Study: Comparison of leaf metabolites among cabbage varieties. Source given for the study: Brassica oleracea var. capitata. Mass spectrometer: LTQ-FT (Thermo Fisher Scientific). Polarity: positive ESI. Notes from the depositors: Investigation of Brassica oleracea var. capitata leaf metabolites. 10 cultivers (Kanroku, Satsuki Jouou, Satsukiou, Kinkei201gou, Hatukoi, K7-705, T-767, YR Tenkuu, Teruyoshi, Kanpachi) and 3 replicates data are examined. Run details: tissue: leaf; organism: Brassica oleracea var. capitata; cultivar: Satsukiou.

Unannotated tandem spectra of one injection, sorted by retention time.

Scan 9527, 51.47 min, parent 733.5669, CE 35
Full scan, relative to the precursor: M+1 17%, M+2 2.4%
571.4724[1.000]
621.4217[0.931]
570.5350[0.390]
553.4462[0.120]
599.5800[0.072]
612.1011[0.057]
716.5154[0.050]
715.1215[0.044]
521.4767[0.042]
380.3014[0.031]
686.3047[0.030]
704.3888[0.028]
315.3609[0.027]
430.2797[0.026]
658.6520[0.025]
340.8849[0.025]
273.0059[0.025]
653.5612[0.023]

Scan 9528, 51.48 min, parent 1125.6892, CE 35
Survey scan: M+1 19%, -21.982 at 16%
1067.6775[1.000]
1066.8235[0.852]
1107.6573[0.292]
1106.6271[0.174]
1066.0164[0.159]
996.7002[0.071]
995.6135[0.066]
1039.6814[0.034]
1097.7559[0.033]
1096.5392[0.032]
864.4407[0.031]
1038.5555[0.029]
950.7292[0.015]
899.6826[0.014]
1063.5717[0.013]
865.5520[0.013]
1068.6219[0.013]
1081.5789[0.012]

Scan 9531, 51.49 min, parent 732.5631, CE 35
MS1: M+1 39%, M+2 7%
570.3731[1.000]
620.2565[0.104]
552.5690[0.068]
714.3628[0.032]
534.4989[0.018]
646.3491[0.012]
453.3580[0.012]
598.4653[0.011]
723.0736[0.011]
571.1329[0.010]

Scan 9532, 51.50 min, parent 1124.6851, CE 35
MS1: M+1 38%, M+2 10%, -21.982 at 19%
1065.6753[1.000]
1066.6417[0.996]
1106.6499[0.261]
1105.6600[0.227]
994.5709[0.070]
995.6897[0.068]
1038.6531[0.045]
1095.6534[0.041]
1037.6948[0.036]
1096.6567[0.035]
863.5969[0.025]
898.4836[0.021]
899.5601[0.019]
1062.8091[0.018]
864.5551[0.018]
1067.6558[0.012]
949.5334[0.012]
881.5465[0.012]

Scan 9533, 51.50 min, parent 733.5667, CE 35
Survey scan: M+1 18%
571.5336[1.000]
621.4360[0.887]
570.7643[0.600]
553.3627[0.090]
521.2612[0.087]
453.4618[0.080]
620.7627[0.072]
619.4578[0.050]
689.0406[0.047]
622.3883[0.047]
552.6553[0.045]
566.3233[0.042]
548.1902[0.038]
599.5142[0.038]
401.9410[0.033]
451.5272[0.031]
612.4739[0.028]
636.1248[0.027]

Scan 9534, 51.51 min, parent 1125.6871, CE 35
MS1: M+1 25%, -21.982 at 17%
1066.7094[1.000]
1067.6643[0.771]
1106.6647[0.276]
1107.6694[0.207]
1066.0616[0.175]
995.6022[0.064]
996.5911[0.060]
1096.6522[0.040]
1038.6836[0.035]
1039.7305[0.032]
1097.6460[0.031]
864.6239[0.020]
899.6287[0.016]
994.6970[0.016]
1062.6836[0.014]
1063.7352[0.012]
863.9204[0.012]
949.6289[0.011]

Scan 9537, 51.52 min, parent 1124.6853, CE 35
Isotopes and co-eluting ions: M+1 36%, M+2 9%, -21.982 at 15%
1065.6443[1.000]
1066.6526[0.904]
1106.6337[0.232]
1105.6942[0.231]
994.5771[0.066]
995.6396[0.063]
1038.7052[0.041]
1096.6663[0.038]
1095.6206[0.035]
1037.7090[0.033]
863.5273[0.030]
1061.6986[0.017]
864.5588[0.016]
948.6567[0.014]
898.6093[0.014]
881.6810[0.013]
949.7421[0.011]
1062.7734[0.011]

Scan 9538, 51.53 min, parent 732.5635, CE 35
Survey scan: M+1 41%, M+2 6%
570.3481[1.000]
620.4765[0.122]
552.6030[0.106]
715.3267[0.024]
714.6522[0.023]
534.2169[0.019]
713.8430[0.019]
571.1185[0.018]
551.6190[0.014]
358.9716[0.013]
700.7579[0.012]
619.4918[0.012]
589.4218[0.011]
634.2825[0.011]

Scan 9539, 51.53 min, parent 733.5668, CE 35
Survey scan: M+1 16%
621.3989[1.000]
571.4319[0.846]
570.5307[0.406]
453.3127[0.141]
599.4320[0.113]
715.6056[0.075]
553.3055[0.071]
622.4005[0.050]
619.4045[0.039]
523.2460[0.038]
658.6970[0.037]
659.6535[0.036]
654.2468[0.036]
683.9984[0.027]
317.1540[0.027]
553.9670[0.025]
603.4737[0.025]
475.2699[0.023]

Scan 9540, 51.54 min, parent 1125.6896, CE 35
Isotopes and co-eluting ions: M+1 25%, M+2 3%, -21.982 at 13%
1066.7073[1.000]
1067.6384[0.931]
1106.6353[0.275]
1107.7241[0.253]
1066.0604[0.197]
995.6365[0.095]
996.6339[0.059]
1096.6439[0.044]
1038.7150[0.038]
1039.5916[0.036]
1097.6360[0.031]
864.4839[0.026]
899.6071[0.021]
1062.6877[0.018]
949.6426[0.016]
994.4667[0.015]
950.7405[0.014]
865.5458[0.014]

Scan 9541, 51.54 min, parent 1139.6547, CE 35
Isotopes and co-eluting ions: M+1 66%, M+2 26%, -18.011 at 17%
1081.5978[1.000]
1121.6135[0.392]
1010.6097[0.044]
1053.7137[0.031]
1111.6600[0.026]
1082.6526[0.016]

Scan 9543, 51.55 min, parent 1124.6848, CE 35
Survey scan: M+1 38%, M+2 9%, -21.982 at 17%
1065.6476[1.000]
1066.6448[0.857]
1105.7029[0.238]
1106.6304[0.211]
995.5728[0.066]
994.6108[0.063]
1038.6619[0.037]
1095.6300[0.036]
1037.6248[0.034]
1096.7543[0.030]
863.5730[0.019]
898.6359[0.019]
1061.7784[0.016]
864.6102[0.014]
899.5664[0.014]
948.6814[0.013]
1062.7493[0.012]
881.5626[0.011]

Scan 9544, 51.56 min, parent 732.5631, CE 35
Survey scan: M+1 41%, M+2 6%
570.3218[1.000]
620.4518[0.169]
552.5114[0.074]
714.5115[0.058]
619.7332[0.034]
715.4291[0.029]
634.3632[0.011]

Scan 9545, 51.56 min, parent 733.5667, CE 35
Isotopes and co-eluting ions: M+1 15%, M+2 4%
621.4558[1.000]
571.3499[0.794]
570.2510[0.116]
521.4193[0.072]
599.3485[0.065]
593.5858[0.059]
553.5965[0.042]
715.3367[0.040]
378.0520[0.032]
480.7563[0.031]
427.3235[0.030]
612.0659[0.030]
690.6904[0.028]
639.7184[0.027]
520.5477[0.027]
626.3044[0.024]
702.1237[0.022]
623.2753[0.022]

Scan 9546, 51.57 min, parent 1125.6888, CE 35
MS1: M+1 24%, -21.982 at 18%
1066.6580[1.000]
1067.6172[0.582]
1106.6670[0.217]
1107.6798[0.160]
995.6993[0.056]
996.6715[0.040]
1096.6885[0.038]
1038.6570[0.034]
1097.7823[0.022]
864.5582[0.021]
1039.7355[0.020]
899.6454[0.015]
1062.7405[0.013]
949.7461[0.012]
994.7998[0.012]
865.6233[0.011]
1063.7423[0.011]

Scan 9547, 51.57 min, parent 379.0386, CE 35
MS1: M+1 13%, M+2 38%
310.9535[1.000]
309.9805[0.325]

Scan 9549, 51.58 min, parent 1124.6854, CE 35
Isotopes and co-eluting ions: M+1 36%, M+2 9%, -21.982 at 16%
1066.6484[1.000]
1065.6804[0.901]
1106.7153[0.259]
1105.6863[0.232]
995.6825[0.065]
994.5410[0.063]
1037.6650[0.036]
1038.6680[0.035]
1096.7081[0.035]
1095.6600[0.030]
863.5441[0.023]
864.4700[0.021]
899.6370[0.016]
898.6008[0.016]
1062.6279[0.013]
948.6836[0.011]
1067.6637[0.010]

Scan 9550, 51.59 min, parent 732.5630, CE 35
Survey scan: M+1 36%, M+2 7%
570.3546[1.000]
620.3394[0.160]
552.4366[0.086]
715.2839[0.025]
714.4541[0.024]
534.4686[0.022]
571.0443[0.015]
619.5950[0.014]
696.7115[0.010]
546.8863[0.010]

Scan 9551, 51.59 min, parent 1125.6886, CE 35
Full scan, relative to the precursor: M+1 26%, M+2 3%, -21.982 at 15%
1066.6825[1.000]
1067.6631[0.733]
1106.6575[0.252]
1107.6440[0.193]
1065.9585[0.120]
995.6060[0.079]
996.5354[0.051]
1096.6504[0.042]
1038.7070[0.036]
1039.6538[0.028]
864.6038[0.021]
1097.6890[0.017]
899.5096[0.017]
950.6285[0.015]
1062.7670[0.014]
865.5995[0.012]

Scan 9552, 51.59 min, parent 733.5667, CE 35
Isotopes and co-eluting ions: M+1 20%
621.5749[1.000]
571.5404[0.657]
570.3391[0.189]
620.9256[0.131]
599.5923[0.124]
453.1954[0.100]
715.1769[0.078]
451.2870[0.074]
716.0696[0.069]
535.3754[0.059]
612.3753[0.045]
318.2680[0.044]
287.1375[0.040]
233.1843[0.038]
705.8560[0.030]
341.3928[0.029]
439.0949[0.029]
471.3426[0.029]

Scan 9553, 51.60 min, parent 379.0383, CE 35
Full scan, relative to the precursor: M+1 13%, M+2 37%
310.9647[1.000]
309.9722[0.296]

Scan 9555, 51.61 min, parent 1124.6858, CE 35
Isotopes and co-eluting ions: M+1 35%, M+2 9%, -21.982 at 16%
1065.6543[1.000]
1066.6494[0.878]
1105.6814[0.222]
1106.6799[0.212]
994.6392[0.076]
995.6123[0.052]
1038.6344[0.044]
1095.6962[0.036]
1096.7307[0.034]
1037.6599[0.033]
863.5767[0.023]
898.5555[0.018]
1062.7166[0.016]
899.6267[0.015]
864.5073[0.015]
1061.6992[0.013]
948.6660[0.012]
1067.7942[0.010]

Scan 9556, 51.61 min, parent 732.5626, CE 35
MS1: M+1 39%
570.3358[1.000]
620.4679[0.123]
552.5773[0.099]
714.5551[0.053]
715.4665[0.018]
534.5623[0.016]
574.4992[0.011]
611.2067[0.011]
521.2830[0.010]

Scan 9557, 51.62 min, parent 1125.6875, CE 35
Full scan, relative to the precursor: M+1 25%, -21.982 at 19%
1066.5743[1.000]
1067.6342[0.637]
1106.6107[0.210]
1107.6553[0.158]
995.5931[0.066]
996.5823[0.050]
1038.7335[0.035]
1096.6055[0.034]
1097.7627[0.023]
1039.7478[0.019]
864.5941[0.017]
1062.7189[0.016]
899.5892[0.015]
994.5985[0.012]

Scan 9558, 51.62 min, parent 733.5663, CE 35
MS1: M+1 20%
621.4424[1.000]
571.3889[0.364]
521.2866[0.072]
599.6440[0.066]
658.9459[0.060]
715.5325[0.048]
568.3651[0.046]
612.0237[0.040]
425.2688[0.039]
570.2940[0.036]
701.5011[0.032]
408.1835[0.021]
716.6649[0.020]
603.4570[0.019]
557.3633[0.019]
572.5866[0.019]
687.4135[0.017]
619.5355[0.017]

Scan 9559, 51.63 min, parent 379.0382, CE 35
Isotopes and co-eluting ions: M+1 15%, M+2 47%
310.9871[1.000]
309.9962[0.345]

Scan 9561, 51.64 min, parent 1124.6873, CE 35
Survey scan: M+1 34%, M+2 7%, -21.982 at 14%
1066.6357[1.000]
1065.6260[0.706]
1106.6265[0.249]
1105.6449[0.188]
995.6290[0.075]
994.5992[0.067]
1038.6532[0.041]
1096.7048[0.041]
1037.6174[0.024]
1095.6356[0.023]
864.5267[0.020]
949.7520[0.017]
898.7228[0.016]
863.5002[0.016]
1062.8511[0.014]
899.6027[0.012]
881.5538[0.012]

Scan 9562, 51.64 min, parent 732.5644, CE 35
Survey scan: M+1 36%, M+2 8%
570.4211[1.000]
620.4185[0.258]
552.4128[0.083]
714.4446[0.031]
591.2210[0.020]
715.3890[0.019]
521.4266[0.019]
483.3984[0.016]
534.5000[0.015]
598.5923[0.013]
309.1350[0.011]
492.7087[0.011]

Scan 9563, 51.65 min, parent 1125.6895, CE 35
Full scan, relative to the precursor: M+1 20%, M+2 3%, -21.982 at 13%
1067.6594[1.000]
1066.6504[0.850]
1107.7358[0.259]
1106.6633[0.170]
995.6293[0.066]
996.7209[0.062]
1039.6646[0.039]
1097.6920[0.034]
1096.7507[0.032]
1038.7134[0.025]
899.6829[0.017]
864.4951[0.017]
1063.7701[0.016]
950.7067[0.015]
900.6117[0.012]
1062.8021[0.012]

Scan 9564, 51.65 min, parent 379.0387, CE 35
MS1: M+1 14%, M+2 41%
310.9795[1.000]
309.9890[0.316]

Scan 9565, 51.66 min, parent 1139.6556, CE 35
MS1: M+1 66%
1081.5688[1.000]
1121.5837[0.393]
1010.5708[0.039]
1053.6189[0.027]
1111.6841[0.024]
914.5999[0.017]
1082.6533[0.014]
879.4739[0.011]

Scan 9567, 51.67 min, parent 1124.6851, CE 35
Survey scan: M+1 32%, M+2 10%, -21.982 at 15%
1065.6587[1.000]
1066.6328[0.902]
1106.7444[0.256]
1105.6860[0.217]
994.5774[0.081]
995.6130[0.055]
1038.6777[0.043]
1096.6089[0.041]
1037.6008[0.039]
1095.6211[0.036]
863.6173[0.028]
898.4974[0.018]
864.5912[0.018]
1061.7876[0.018]
1062.8484[0.014]
948.6212[0.013]
899.6171[0.011]

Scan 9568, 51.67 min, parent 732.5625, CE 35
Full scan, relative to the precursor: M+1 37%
570.3102[1.000]
620.4661[0.370]
715.1489[0.047]
521.2867[0.046]
714.4292[0.036]
552.5980[0.035]
611.3636[0.028]
317.3489[0.024]
598.4636[0.021]
551.9606[0.020]
570.9444[0.020]
556.3820[0.018]
618.9009[0.017]
658.2917[0.015]
462.1108[0.015]
647.9921[0.015]
473.0799[0.015]
321.3833[0.012]

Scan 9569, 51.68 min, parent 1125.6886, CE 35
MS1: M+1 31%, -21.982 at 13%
1067.6626[1.000]
1066.7517[0.679]
1107.6794[0.266]
1106.6534[0.143]
1066.0575[0.113]
996.5571[0.069]
995.5541[0.054]
1039.6454[0.044]
1097.7690[0.034]
1096.6483[0.025]
864.4442[0.016]
1038.7631[0.015]
865.5172[0.015]
1068.7202[0.012]
1063.6240[0.011]
900.6830[0.011]

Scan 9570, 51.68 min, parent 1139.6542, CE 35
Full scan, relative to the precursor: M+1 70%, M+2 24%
1081.5935[1.000]
1121.6459[0.399]
1111.5786[0.039]
1010.6449[0.036]
1053.6350[0.035]
914.5219[0.016]
1082.6949[0.014]

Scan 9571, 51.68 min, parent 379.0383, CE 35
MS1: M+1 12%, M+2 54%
310.9579[1.000]
309.9890[0.311]

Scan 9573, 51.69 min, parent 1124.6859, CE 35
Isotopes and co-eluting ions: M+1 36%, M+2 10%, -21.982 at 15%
1066.6625[1.000]
1065.6876[0.699]
1106.6631[0.250]
1105.7012[0.147]
995.5938[0.066]
994.5730[0.051]
1096.7864[0.045]
1038.7422[0.037]
1095.7803[0.027]
863.4214[0.026]
1037.6011[0.025]
864.5015[0.024]
1062.7664[0.017]
898.5004[0.016]
1067.8489[0.015]
899.6003[0.013]

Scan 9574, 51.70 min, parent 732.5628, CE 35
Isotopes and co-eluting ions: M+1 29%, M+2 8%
570.4477[1.000]
620.4623[0.626]
714.2977[0.094]
552.6271[0.079]
598.3315[0.068]
715.3632[0.042]
502.4008[0.029]
574.5546[0.029]
488.6570[0.026]
700.2924[0.025]
683.2831[0.023]
717.3892[0.023]
621.6850[0.020]
660.5555[0.019]
521.2340[0.019]
575.6236[0.019]
627.2532[0.017]
619.2309[0.017]

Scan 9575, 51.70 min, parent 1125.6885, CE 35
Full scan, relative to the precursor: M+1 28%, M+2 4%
1066.7148[1.000]
1067.6550[0.642]
1106.6300[0.288]
1066.0803[0.186]
1107.6714[0.163]
995.6333[0.071]
1096.6484[0.048]
1038.7146[0.038]
996.7404[0.037]
1039.6401[0.025]
864.5496[0.023]
899.6011[0.021]
1097.6483[0.020]
1062.6150[0.020]
994.7861[0.017]
900.6212[0.013]
1063.7405[0.013]
949.6442[0.012]

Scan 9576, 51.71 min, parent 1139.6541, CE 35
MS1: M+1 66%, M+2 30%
1081.6307[1.000]
1121.6221[0.395]
1111.6323[0.035]
1053.6205[0.033]
1010.6267[0.030]
914.5784[0.013]
1082.6445[0.012]
879.2563[0.011]
1077.6865[0.011]

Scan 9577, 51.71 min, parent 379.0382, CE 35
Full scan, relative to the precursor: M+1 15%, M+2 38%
310.9754[1.000]
310.0041[0.298]

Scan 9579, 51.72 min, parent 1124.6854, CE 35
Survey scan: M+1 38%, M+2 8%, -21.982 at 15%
1065.7084[1.000]
1066.6500[0.891]
1105.7517[0.250]
1106.6755[0.225]
994.5972[0.083]
995.6152[0.065]
1095.6504[0.039]
1037.7935[0.034]
1038.6580[0.033]
1096.7677[0.032]
864.5924[0.019]
863.4963[0.017]
1062.9122[0.016]
898.4967[0.016]
899.5845[0.014]
1061.7845[0.012]
948.5942[0.011]

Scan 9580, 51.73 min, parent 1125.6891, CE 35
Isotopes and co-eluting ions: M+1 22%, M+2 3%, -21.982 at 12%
1066.5931[1.000]
1067.6284[0.658]
1106.6235[0.202]
1107.6936[0.192]
995.6716[0.073]
1096.7268[0.042]
996.6283[0.042]
1038.5435[0.030]
1039.6780[0.026]
1097.7800[0.021]
899.6914[0.018]
864.4889[0.017]
1062.6187[0.015]
865.5491[0.014]
949.5958[0.010]

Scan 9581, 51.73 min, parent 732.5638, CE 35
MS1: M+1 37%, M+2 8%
570.4255[1.000]
620.4336[0.690]
552.5810[0.064]
714.6230[0.054]
451.2313[0.051]
627.2057[0.039]
453.2880[0.037]
318.1669[0.036]
598.3293[0.031]
250.7700[0.031]
622.4734[0.022]
592.5398[0.021]
715.2502[0.020]
700.6589[0.019]
521.6509[0.018]
611.1783[0.018]
575.7588[0.017]
396.3720[0.016]

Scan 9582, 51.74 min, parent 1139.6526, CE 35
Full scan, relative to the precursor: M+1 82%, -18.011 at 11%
1081.5977[1.000]
1121.6284[0.406]
1010.4783[0.047]
1053.5249[0.033]
1111.6963[0.031]
1082.5371[0.018]
914.5835[0.013]

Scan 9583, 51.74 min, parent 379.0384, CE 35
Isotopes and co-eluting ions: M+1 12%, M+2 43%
311.0177[1.000]
310.1345[0.430]

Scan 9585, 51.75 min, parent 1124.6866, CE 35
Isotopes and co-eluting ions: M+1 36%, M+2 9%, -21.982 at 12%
1066.6825[1.000]
1065.6906[0.793]
1106.6797[0.300]
1105.6511[0.165]
995.5500[0.079]
994.4768[0.054]
1038.6826[0.049]
1096.6351[0.046]
864.4395[0.028]
1095.6503[0.023]
1037.6586[0.023]
1062.6560[0.016]
1067.5570[0.014]
863.4008[0.013]
881.2711[0.013]
898.5956[0.011]
899.6078[0.011]
948.6433[0.010]

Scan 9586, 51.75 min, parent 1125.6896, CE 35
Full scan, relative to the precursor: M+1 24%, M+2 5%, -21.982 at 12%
1066.5723[1.000]
1067.6215[0.902]
1107.6968[0.240]
1106.6254[0.218]
996.5933[0.070]
995.5725[0.056]
1097.6284[0.040]
1039.6542[0.034]
1096.6273[0.033]
1038.6342[0.029]
864.6012[0.024]
865.5076[0.019]
1062.6389[0.015]
1063.8059[0.012]
899.6101[0.012]
900.6746[0.011]
863.6935[0.011]
949.6653[0.010]

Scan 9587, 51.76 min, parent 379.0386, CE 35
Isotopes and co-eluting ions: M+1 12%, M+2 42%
310.9582[1.000]
310.0464[0.457]

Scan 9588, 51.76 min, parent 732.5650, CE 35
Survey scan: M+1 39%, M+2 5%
570.4661[1.000]
620.5229[0.516]
619.9064[0.107]
714.2764[0.094]
552.1545[0.092]
611.3362[0.087]
598.6470[0.072]
715.2764[0.047]
604.5272[0.039]
411.0117[0.038]
659.0698[0.032]
354.0137[0.032]
688.4002[0.031]
451.7264[0.030]
507.4236[0.026]
401.0950[0.025]
701.0891[0.025]
575.7073[0.023]

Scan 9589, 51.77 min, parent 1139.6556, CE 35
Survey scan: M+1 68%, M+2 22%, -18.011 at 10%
1081.5763[1.000]
1121.6438[0.388]
1010.6505[0.042]
1111.5223[0.033]
1053.5599[0.026]
914.5245[0.013]
879.4176[0.012]
1082.5359[0.012]

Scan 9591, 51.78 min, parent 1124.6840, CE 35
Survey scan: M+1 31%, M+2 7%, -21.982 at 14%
1065.6985[1.000]
1066.6567[0.852]
1106.6917[0.231]
1105.6815[0.193]
994.6123[0.084]
995.6901[0.070]
1037.8315[0.038]
1096.7247[0.037]
1095.6227[0.036]
1038.7554[0.028]
863.4906[0.020]
898.5474[0.017]
1061.6805[0.017]
864.6165[0.016]
1062.8956[0.013]
899.6726[0.011]
949.6635[0.011]
1067.6289[0.011]

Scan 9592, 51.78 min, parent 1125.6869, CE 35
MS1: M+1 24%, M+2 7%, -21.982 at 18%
1066.7213[1.000]
1067.6484[0.769]
1106.6282[0.273]
1107.7896[0.206]
1066.0601[0.184]
995.6036[0.071]
996.6151[0.057]
1038.7197[0.041]
1096.6700[0.037]
1039.6425[0.031]
1097.6450[0.025]
1062.6643[0.024]
864.5616[0.022]
899.6694[0.022]
1063.7146[0.014]
994.7385[0.014]
865.5148[0.012]
882.5531[0.011]

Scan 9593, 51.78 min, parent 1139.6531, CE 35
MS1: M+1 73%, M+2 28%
1081.6199[1.000]
1121.6183[0.385]
1010.6335[0.038]
1111.6183[0.031]
1053.6033[0.026]
914.5162[0.015]
1082.4900[0.011]
879.6527[0.011]

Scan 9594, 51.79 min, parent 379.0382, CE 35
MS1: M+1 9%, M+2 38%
310.9434[1.000]
309.9912[0.343]

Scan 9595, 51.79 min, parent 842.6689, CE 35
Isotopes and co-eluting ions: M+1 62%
680.4103[1.000]
662.6990[0.160]
810.3328[0.059]
824.6920[0.058]
599.3748[0.049]
825.5389[0.023]
711.8993[0.021]
645.8423[0.021]
615.6420[0.019]
681.4429[0.019]
687.4524[0.018]
633.5344[0.018]
644.4854[0.016]
262.2983[0.015]
718.4923[0.014]
586.4478[0.013]
315.2006[0.013]
597.9062[0.013]

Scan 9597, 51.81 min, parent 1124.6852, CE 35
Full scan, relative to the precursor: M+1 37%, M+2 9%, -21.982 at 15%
1066.6526[1.000]
1065.7028[0.882]
1106.6697[0.250]
1105.6963[0.221]
994.6345[0.075]
995.6599[0.062]
1037.6523[0.037]
1038.7660[0.037]
1095.7074[0.034]
1096.7173[0.033]
863.3556[0.023]
864.5444[0.022]
1062.8466[0.019]
899.5619[0.019]
898.5874[0.018]
1061.7798[0.016]
948.7189[0.011]
1067.5485[0.011]

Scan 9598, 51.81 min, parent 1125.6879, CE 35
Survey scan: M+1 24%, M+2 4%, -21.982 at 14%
1066.8843[1.000]
1067.7283[0.775]
1107.7021[0.270]
1106.6594[0.246]
1066.1472[0.214]
995.6215[0.081]
996.7087[0.057]
1097.6997[0.043]
1096.6260[0.037]
1038.6809[0.037]
1039.6531[0.034]
864.5211[0.021]
899.6777[0.021]
865.5719[0.018]
1062.8226[0.016]
900.6211[0.016]
994.5022[0.015]
1063.7009[0.013]

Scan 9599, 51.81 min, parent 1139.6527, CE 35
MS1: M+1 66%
1081.6833[1.000]
1121.6383[0.384]
1081.0385[0.076]
1010.6132[0.045]
1053.5583[0.034]
1111.6506[0.025]
914.6215[0.019]
1082.6996[0.012]

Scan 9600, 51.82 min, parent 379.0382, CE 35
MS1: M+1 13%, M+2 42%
310.9768[1.000]
309.9841[0.319]

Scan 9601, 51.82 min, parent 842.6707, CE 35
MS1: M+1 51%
680.4213[1.000]
662.5587[0.190]
824.5933[0.055]
644.1188[0.048]
599.5726[0.036]
616.2751[0.027]
783.4351[0.025]
801.4308[0.023]
806.9943[0.018]
335.2896[0.018]
752.0790[0.017]
823.4375[0.017]
594.2650[0.016]
681.2166[0.016]
724.7313[0.015]
819.5562[0.014]
639.3123[0.013]
796.8323[0.013]

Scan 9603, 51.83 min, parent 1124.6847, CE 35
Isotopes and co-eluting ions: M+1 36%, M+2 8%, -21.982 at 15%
1065.6808[1.000]
1066.6444[0.880]
1105.6787[0.225]
1106.6509[0.215]
994.5471[0.067]
995.6677[0.056]
1095.6285[0.040]
1038.7410[0.029]
1037.6880[0.028]
1096.6465[0.028]
864.5132[0.023]
863.5048[0.022]
898.7677[0.017]
1062.7798[0.016]
1061.6798[0.014]
948.5171[0.012]
949.5748[0.012]
899.7534[0.010]

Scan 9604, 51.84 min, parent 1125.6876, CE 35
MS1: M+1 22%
1066.6035[1.000]
1067.6663[0.735]
1106.6926[0.228]
1107.7112[0.180]
995.6373[0.062]
996.6312[0.052]
1096.6735[0.036]
1038.8066[0.029]
1097.7598[0.026]
864.4951[0.020]
1039.8011[0.019]
899.6652[0.017]
1062.8093[0.013]
994.5590[0.013]

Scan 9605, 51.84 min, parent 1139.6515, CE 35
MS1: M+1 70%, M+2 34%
1081.5784[1.000]
1121.5930[0.370]
1010.6244[0.045]
1053.6060[0.027]
1111.6458[0.023]
1082.4478[0.013]
879.5287[0.012]

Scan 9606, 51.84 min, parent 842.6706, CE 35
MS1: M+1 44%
680.4095[1.000]
662.6089[0.118]
824.6612[0.086]
777.3407[0.028]
615.4533[0.027]
711.0661[0.026]
795.1762[0.025]
619.6212[0.025]
598.4604[0.016]
703.9889[0.016]
498.5200[0.013]
712.8853[0.013]
730.4480[0.012]
407.1994[0.012]
827.8268[0.012]
594.3234[0.011]
802.4709[0.011]
683.4009[0.010]

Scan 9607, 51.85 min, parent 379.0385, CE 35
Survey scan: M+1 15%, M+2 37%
310.9794[1.000]
310.0133[0.319]

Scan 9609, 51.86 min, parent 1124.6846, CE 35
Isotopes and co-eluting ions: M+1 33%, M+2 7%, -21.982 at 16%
1066.6216[1.000]
1065.6365[0.652]
1106.6556[0.249]
1105.7410[0.169]
995.5771[0.067]
994.5416[0.054]
1038.5955[0.039]
1096.6335[0.033]
863.5450[0.026]
864.5725[0.024]
1037.6719[0.021]
1095.7168[0.017]
899.3403[0.017]
1062.8009[0.015]
898.5035[0.015]
949.7058[0.014]

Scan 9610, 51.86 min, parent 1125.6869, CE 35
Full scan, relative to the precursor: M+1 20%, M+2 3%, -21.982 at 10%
1066.6619[1.000]
1067.6311[0.910]
1106.6249[0.252]
1107.6533[0.218]
1065.8501[0.098]
995.7612[0.097]
996.7458[0.056]
1039.7594[0.041]
1097.7639[0.040]
1038.7561[0.038]
1096.6511[0.036]
864.4692[0.031]
865.4182[0.024]
899.5706[0.023]
1062.7678[0.019]
994.7534[0.015]
949.6145[0.014]
978.5485[0.012]

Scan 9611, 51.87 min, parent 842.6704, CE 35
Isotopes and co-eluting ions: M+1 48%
680.5190[1.000]
824.7436[0.162]
662.7976[0.061]
712.0605[0.027]
695.6703[0.019]
659.4592[0.018]
626.4190[0.017]
594.9301[0.016]
810.5762[0.016]
806.5497[0.015]
599.5735[0.015]
679.8726[0.015]
644.4135[0.014]
536.0784[0.014]
759.9565[0.013]
597.4415[0.012]
369.3535[0.012]
839.5015[0.011]

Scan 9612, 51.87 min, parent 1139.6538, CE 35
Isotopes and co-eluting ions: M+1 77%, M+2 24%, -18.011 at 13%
1081.5981[1.000]
1121.6226[0.368]
1010.6343[0.052]
1111.6294[0.033]
1053.6067[0.024]
914.5054[0.012]
1082.5776[0.010]

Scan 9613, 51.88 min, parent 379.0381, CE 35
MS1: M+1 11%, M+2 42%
310.9750[1.000]
309.9902[0.338]

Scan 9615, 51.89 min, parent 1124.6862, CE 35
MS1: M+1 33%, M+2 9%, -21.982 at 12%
1066.6221[1.000]
1065.6445[0.729]
1106.6956[0.224]
1105.7795[0.194]
995.6060[0.073]
994.6276[0.055]
1096.6311[0.039]
1038.6455[0.030]
1037.6270[0.026]
1095.5563[0.025]
863.5164[0.023]
864.6121[0.022]
1062.6674[0.015]
949.6086[0.014]
899.5394[0.014]
898.6178[0.013]
1067.6067[0.012]
1061.8259[0.011]

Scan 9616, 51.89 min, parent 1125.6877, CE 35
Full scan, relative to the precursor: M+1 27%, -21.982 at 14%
1066.6858[1.000]
1067.6621[0.639]
1106.6436[0.253]
1107.6868[0.157]
1065.9374[0.132]
995.6399[0.075]
996.7195[0.039]
1096.5791[0.038]
1038.6964[0.031]
1097.7299[0.027]
1039.7454[0.022]
899.6053[0.018]
864.5688[0.017]
1062.6205[0.013]
865.5662[0.012]
994.7319[0.011]

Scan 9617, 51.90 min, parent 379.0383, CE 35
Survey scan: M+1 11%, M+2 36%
310.9808[1.000]
310.0151[0.313]
